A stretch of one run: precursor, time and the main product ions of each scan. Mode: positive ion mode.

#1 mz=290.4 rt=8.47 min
111.2(3643),111.2(3748),125.2(2734),135.2(2727),153.2(3264),157.2(5420),
157.2(2759),163.2(1808),171.3(8721),181.3(1482),199.3(2925),213.3(3359),
223.3(1777),241.3(10000),249.4(1235),273.4(2522),290.5(1382)

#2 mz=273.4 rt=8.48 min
107.2(4622),111.2(7031),111.2(7803),125.2(4692),129.2(3433),135.2(6899),
153.2(6343),157.2(8633),157.2(5610),163.2(4697),171.3(10000),175.2(4646),
181.3(3318),187.2(4351),195.3(2554),213.3(2866),215.3(6377),223.3(3154),
241.3(5449),273.4(3145)

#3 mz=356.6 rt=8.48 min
123.2(2216),201.3(1754),219.3(2588),247.3(2698),261.4(2032),264.4(2920),
265.4(1947),279.4(3486),293.4(2192),307.4(3896),321.5(2109),321.5(3096),
325.4(1931),339.5(4600),339.5(2131),356.6(10000)

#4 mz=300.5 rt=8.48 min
100.2(7612),109.2(451),114.2(10000),154.3(1638),158.3(477),186.3(5190),
205.3(466),265.4(602),283.4(591),300.6(1364),300.6(1312)

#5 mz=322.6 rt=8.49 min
179.3(108),262.5(205),290.5(2275),291.5(239),322.6(10000)

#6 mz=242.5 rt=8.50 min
100.2(298),130.3(201),133.2(175),142.3(2235),179.3(157),184.4(499),
186.4(1058),242.5(10000)

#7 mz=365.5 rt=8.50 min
157.3(4980),171.3(4207),173.5(4739),227.3(4626),243.4(5054),245.4(4224),
259.4(4006),273.4(6377),287.4(6909),287.4(3936),305.4(4106),331.5(7051),
333.5(4495),347.5(4004),349.5(10000),365.5(8623)

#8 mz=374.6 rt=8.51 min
191.3(3809),205.3(3960),219.3(3611),219.3(4465),233.3(2859),247.3(2983),
247.3(5293),251.3(3489),265.4(6621),279.4(4478),279.4(7197),293.4(4297),
297.4(5503),307.4(5405),307.5(3506),315.4(3428),325.5(10000),339.5(5137),
374.7(6494)

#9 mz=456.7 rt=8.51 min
303.4(3213),331.4(4092),345.5(3193),349.5(4614),363.5(5547),377.5(3320),
381.5(3818),391.5(6704),391.6(5044),395.6(3296),405.6(2981),409.6(10000),
409.6(3423),423.6(9399),423.6(5337),441.6(6040)

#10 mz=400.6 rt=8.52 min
231.3(3318),245.4(4543),259.4(3877),273.4(4524),277.4(3113),287.4(4177),
291.4(3918),305.4(7686),319.4(3328),323.5(5845),333.5(7471),337.5(4805),
351.5(3411),351.5(9839),365.5(10000),383.6(7158),400.7(2515)

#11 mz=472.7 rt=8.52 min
299.4(3479),345.5(5244),359.5(3389),363.5(3989),377.5(7554),387.5(3489),
391.6(3601),395.6(3950),405.6(7153),409.6(3630),419.6(3635),419.6(3511),
423.6(10000),437.6(9014),437.7(4475),438.6(3557),455.6(5942),472.8(2035)

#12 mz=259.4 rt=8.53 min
79.1(1343),81.2(1273),93.2(1838),107.2(1234),121.2(5908),135.3(2087),
139.2(2786),145.2(2078),149.2(1114),163.3(3530),181.3(1724),185.3(1345),
191.3(1725),209.3(1075),227.4(4319),245.4(10000)

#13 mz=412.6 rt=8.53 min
257.4(3030),275.4(3247),285.4(3555),289.4(2786),299.4(2988),303.4(3552),
317.5(6938),331.5(2842),335.5(4900),345.5(5869),349.5(4180),363.5(9287),
377.5(8535),377.6(3777),395.6(10000),412.6(3503),412.7(1770)

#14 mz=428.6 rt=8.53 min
273.4(4922),291.4(3674),301.4(4260),319.4(5024),333.5(6655),333.5(4202),
351.5(7144),361.5(5815),361.5(4524),365.5(5142),379.5(10000),379.6(4783),
393.5(8667),393.6(7290),411.6(8716),411.6(4011)

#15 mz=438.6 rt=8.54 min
283.4(3213),315.4(2322),315.5(2583),329.5(2644),343.5(5059),347.5(2377),
357.5(3015),361.5(3628),371.5(4290),375.6(3840),389.5(6616),403.6(7715),
407.6(2382),421.6(3235),421.6(10000),438.6(4006)

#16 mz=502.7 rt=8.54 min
315.4(3696),329.5(4226),357.5(4961),375.5(4795),393.5(5659),403.5(3711),
407.6(6567),417.6(4165),417.6(3604),421.6(6245),435.6(3982),435.6(9639),
435.6(4502),449.6(4019),449.7(4260),453.6(5186),453.6(8613),453.7(3052),
467.7(10000),467.7(4131),468.7(3259),485.7(2568),486.7(2407),502.6(2357),
502.8(2397),502.8(3472)

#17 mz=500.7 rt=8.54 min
173.5(5093),373.5(4636),387.6(3923),401.6(4250),405.6(5190),405.6(4492),
419.6(4485),423.6(4929),433.6(6807),433.6(6631),437.6(4624),447.6(5674),
451.6(7065),451.6(6938),465.6(8496),465.7(10000),466.6(4207),466.7(2273),
483.7(4778),483.7(4119),484.7(2498)

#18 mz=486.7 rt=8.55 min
173.5(3950),333.5(4563),361.5(6294),379.5(4680),393.5(7407),403.6(3955),
407.5(5054),407.6(4185),421.6(10000),421.6(7544),422.6(4319),435.6(3911),
439.6(9282),439.6(5322),440.6(4253),453.6(8296),453.7(8618),471.7(2869)

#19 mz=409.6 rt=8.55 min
271.4(4829),289.4(4614),331.5(6235),333.5(4688),343.5(4126),347.5(5107),
359.5(4465),361.5(6235),361.5(4480),375.5(7090),375.6(8823),377.5(5283),
393.5(10000),393.6(8750),409.6(6904),409.6(7437)

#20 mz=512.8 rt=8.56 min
173.5(3726),385.5(3101),385.5(3728),399.5(2854),417.6(4104),417.6(3613),
427.6(3203),431.6(2993),431.6(2477),435.6(4255),445.6(5044),445.6(5864),
449.6(2710),449.7(2095),459.7(4282),459.7(2581),463.6(7129),463.7(4219),
464.6(2593),464.7(2081),477.6(6797),477.7(10000),478.7(2722),478.7(3999),
495.7(5312),495.7(4258),496.7(3176),496.7(2478)

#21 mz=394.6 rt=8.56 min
137.2(3125),205.3(1909),285.4(1915),299.4(2227),317.5(2544),331.5(3826),
333.5(2395),345.5(2323),347.5(2239),359.5(10000),359.5(1956),363.5(1753),
377.5(9434),377.6(2339),378.5(1884),394.6(2164)

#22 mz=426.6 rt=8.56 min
313.5(4512),317.5(3289),331.5(6313),345.5(3276),349.5(3457),349.5(4077),
359.5(7158),363.5(3147),363.5(3965),373.5(2974),377.5(3875),377.5(8735),
391.6(9937),409.6(4272),409.6(10000),426.6(3132)

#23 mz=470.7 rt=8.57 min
343.5(3982),357.5(4275),361.5(4702),375.5(7842),375.6(4702),389.5(3765),
393.5(5176),403.5(6680),403.6(7739),407.6(4363),417.6(4900),421.6(9990),
421.6(7344),435.6(8760),435.6(10000),453.6(7407),453.7(7896),454.7(1669),
470.7(2489),470.7(2830)

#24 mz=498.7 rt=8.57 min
371.5(4272),385.5(4148),389.5(3975),403.6(6714),413.6(3447),417.6(4995),
421.6(3403),431.6(3586),431.6(7842),435.6(4121),445.6(3562),445.7(2236),
449.6(5713),449.6(9136),449.7(2422),463.6(4626),463.7(10000),463.7(3650),
464.6(3230),464.7(4900),481.6(3704),481.7(7769),482.7(2095),482.7(3088),
498.7(2108)

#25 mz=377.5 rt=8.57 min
81.2(4375),107.2(1931),109.2(2350),119.2(2013),137.2(6216),155.2(2343),
203.3(4163),205.3(2773),267.4(2017),329.5(2498),331.5(4150),341.5(2119),
347.5(2421),359.5(10000),360.5(2006),377.5(4612)

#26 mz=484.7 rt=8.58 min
329.5(3606),357.5(4800),371.5(3445),375.5(4475),389.5(5479),403.6(3169),
407.6(3506),417.6(7192),417.6(4590),421.6(3770),431.6(3848),431.6(3625),
435.6(10000),435.6(3271),449.6(9912),449.7(7617),450.6(3137),467.7(7021),
467.7(3655),468.7(2786),484.7(3115)

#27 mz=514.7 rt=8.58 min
373.5(2563),387.5(3562),401.6(2922),401.6(2462),405.6(2983),415.6(2487),
419.6(3030),429.6(2876),433.6(3025),447.6(5166),447.6(3958),448.6(2791),
451.6(2451),461.6(2568),461.7(3513),465.6(6152),465.7(2549),466.6(3032),
479.7(10000),479.7(5029),480.7(2386),480.7(1466),497.7(4236),497.7(2164),
498.7(2153),514.7(2142),514.9(2418)

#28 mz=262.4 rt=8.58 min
93.2(810),107.2(1912),125.2(2725),135.2(1580),153.2(10000),167.3(920),
181.3(4980),185.3(484),199.3(3081),213.3(4827)

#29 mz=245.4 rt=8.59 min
55.1(917),79.1(569),91.1(583),93.2(1333),107.2(2671),117.2(425),
125.2(4121),135.2(1899),153.2(10000),167.3(767),181.3(3691),199.3(1444),
213.3(621)

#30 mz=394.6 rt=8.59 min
257.4(3696),275.4(3499),285.4(3889),301.4(4194),317.5(5391),319.5(3667),
333.5(4341),345.5(3745),347.5(4214),348.5(3538),360.5(9194),361.5(7080),
363.5(5103),378.5(6943),379.5(3569),379.6(10000)

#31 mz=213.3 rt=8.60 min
55.1(2664),55.1(410),67.1(451),79.1(920),81.2(581),91.1(641),
93.2(1263),107.2(3613),111.2(689),117.2(739),125.2(6924),135.2(1777),
153.2(10000),163.2(867),181.3(2698),199.3(1113)

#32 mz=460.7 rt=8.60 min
245.4(3403),287.4(3237),305.4(3479),315.4(4092),319.4(3428),333.5(5698),
347.5(4097),351.5(3945),361.5(5625),365.5(6953),375.5(3530),379.5(5083),
383.6(3176),393.5(10000),411.6(9287),425.6(8799),460.7(2113),460.7(2103),
460.7(3000),460.8(2311)

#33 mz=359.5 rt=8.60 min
81.2(6597),107.2(2542),109.2(3606),137.2(9390),155.2(3159),163.2(2280),
203.3(5464),205.3(4363),265.4(2330),267.4(2903),283.4(2177),311.4(4937),
341.5(3042),343.5(2175),359.5(10000),359.5(3418)

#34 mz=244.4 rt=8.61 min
55.1(489),55.1(830),81.2(1019),83.2(1027),93.2(1115),95.2(1196),
97.2(768),107.2(2212),121.2(859),125.2(2168),135.2(1076),153.2(4885),
163.3(1456),180.4(2791),181.3(1862),199.3(852),226.4(10000)

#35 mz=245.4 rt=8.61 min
55.1(926),79.1(579),81.2(426),91.1(536),93.2(1539),107.2(2744),
117.2(457),125.2(4392),135.2(2107),153.2(10000),163.2(464),167.3(682),
181.3(3521),199.3(1311),213.3(562),227.4(944)

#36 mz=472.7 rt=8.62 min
317.5(3496),327.4(3240),345.5(5283),359.5(3894),363.5(4153),377.5(6509),
387.5(3333),391.5(3257),395.6(4004),405.6(7505),405.6(3235),409.6(3164),
419.6(3628),423.6(10000),437.6(9971),437.7(5337),455.6(5400),455.7(2190),
472.7(1749)

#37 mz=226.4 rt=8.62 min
55.1(396),55.1(2922),57.1(1525),69.1(2095),81.2(3743),83.2(3706),
93.2(1506),95.2(3079),97.2(2074),107.2(2290),118.1(567),121.2(1923),
163.3(3945),180.4(8228),181.3(1611),198.4(1843),208.4(3167),226.4(10000)

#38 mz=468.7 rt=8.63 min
313.5(3159),341.5(3408),355.5(3542),359.5(3682),373.5(6343),377.5(2815),
391.6(3979),401.6(6797),405.6(3784),415.6(3862),419.5(4644),419.6(8140),
433.6(2898),433.6(10000),433.7(4519),451.6(3960),451.6(9277),451.7(2913),
468.7(1849),468.7(3320)

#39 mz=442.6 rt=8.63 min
317.5(5396),331.5(3792),335.5(4307),345.5(3657),349.5(4258),349.5(5439),
359.5(4136),363.5(4470),377.5(4070),377.5(7886),391.6(3657),395.5(6577),
395.6(7197),409.6(4233),409.6(10000),427.6(4773)

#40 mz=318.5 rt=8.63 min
125.2(667),173.3(546),175.2(932),177.3(660),191.3(5479),201.3(538),
219.3(10000),220.3(761),237.3(1368),251.4(9824),252.4(1004),259.4(508),
269.4(525),283.4(894),318.6(916),318.6(684)

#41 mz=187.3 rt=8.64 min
55.1(1581),83.2(2969),85.1(416),88.1(10000),105.2(410),187.3(4971)

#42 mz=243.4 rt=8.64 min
81.2(871),91.1(766),93.2(640),95.2(1040),105.2(994),119.2(1313),
123.2(1182),133.2(1786),147.3(846),161.3(4175),179.3(912),179.3(1981),
189.3(1311),207.3(10000),225.4(1893),243.4(1240)

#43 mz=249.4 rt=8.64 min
61.1(431),81.1(2281),107.2(898),119.2(622),121.2(745),143.2(688),
147.2(853),149.2(1196),161.3(1086),171.3(956),175.2(595),189.2(428),
189.3(10000),189.3(927),203.3(840),231.3(1096),231.4(1007),249.4(3674),
249.4(2035)

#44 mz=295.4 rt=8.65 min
107.2(4287),153.2(4456),159.2(2053),161.3(3167),175.2(3047),175.3(5425),
177.3(8765),203.3(7949),205.3(5889),217.3(6123),221.3(6792),235.4(6538),
237.3(4624),245.4(3337),263.4(4919),277.4(4299),295.4(10000)

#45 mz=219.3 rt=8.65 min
91.1(578),103.2(462),131.2(2085),131.2(1448),137.2(537),145.2(897),
159.2(10000),159.2(1516),159.3(999),173.3(580),173.3(450),177.2(464),
177.3(464),191.3(556),219.3(2324),219.4(2058)

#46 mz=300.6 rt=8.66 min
95.2(1324),97.2(713),140.2(2644),172.3(10000),300.6(676)

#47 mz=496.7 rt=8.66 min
369.5(3367),383.5(3303),383.6(3457),387.5(3528),401.6(5679),401.6(3018),
419.6(4136),429.6(5273),429.6(5151),433.6(4402),433.7(1968),443.6(5854),
447.6(8110),447.6(4834),448.6(2942),461.6(10000),461.7(9233),461.7(1747),
462.7(2388),465.6(2957),479.7(8267),479.7(6533),480.7(3237),480.7(2410),
496.7(3918),496.7(3306)

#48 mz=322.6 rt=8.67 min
69.1(6899),101.2(4487),118.2(3352),130.2(2169),184.3(3535),186.3(2683),
198.3(1598),245.4(2086),252.4(3083),254.5(6045),263.4(1683),304.5(3267),
305.4(1494),305.5(2487),322.6(2815),322.6(10000)

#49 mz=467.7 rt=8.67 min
173.5(3333),327.5(2671),355.5(3577),357.5(2695),373.5(4368),389.5(2566),
391.6(3118),401.6(4829),405.6(3054),419.6(4434),419.6(6133),433.6(3640),
433.6(10000),433.7(2668),450.7(2350),451.6(4758),451.6(7051),467.6(5229),
467.7(5415),467.7(1625)

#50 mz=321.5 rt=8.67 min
201.3(3467),215.3(3369),229.3(2710),233.3(2625),243.3(3120),243.4(3167),
261.4(4194),261.4(3604),275.4(2986),289.4(3044),289.4(2986),290.4(2515),
303.5(4795),305.4(2708),321.5(4312),321.5(10000)

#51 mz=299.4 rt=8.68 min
81.2(4553),95.2(4834),109.2(4539),119.2(4976),145.2(4805),161.3(4771),
165.3(4680),172.3(5728),173.5(5942),179.3(5059),189.3(10000),193.3(5430),
207.3(7661),221.3(6748),249.4(6719),267.4(9795)

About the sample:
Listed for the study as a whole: Synechococcus, environmental samples
MS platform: Orbitrap ID-X
Study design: Interlaboratory comparison of LC-MS analysis of marine dissolved organic matter and algal extracts. Samples include algal extracts (A), a mixture (M), and dilutions/mixtures thereof, with blanks and QC mixes measured in triplicate in positive mode.
Extract: PPL solid-phase extraction
Method: Orbitrap ID-X, positive mode, MS2
Project: DOM Interlab-LCMS 2021 - lab13
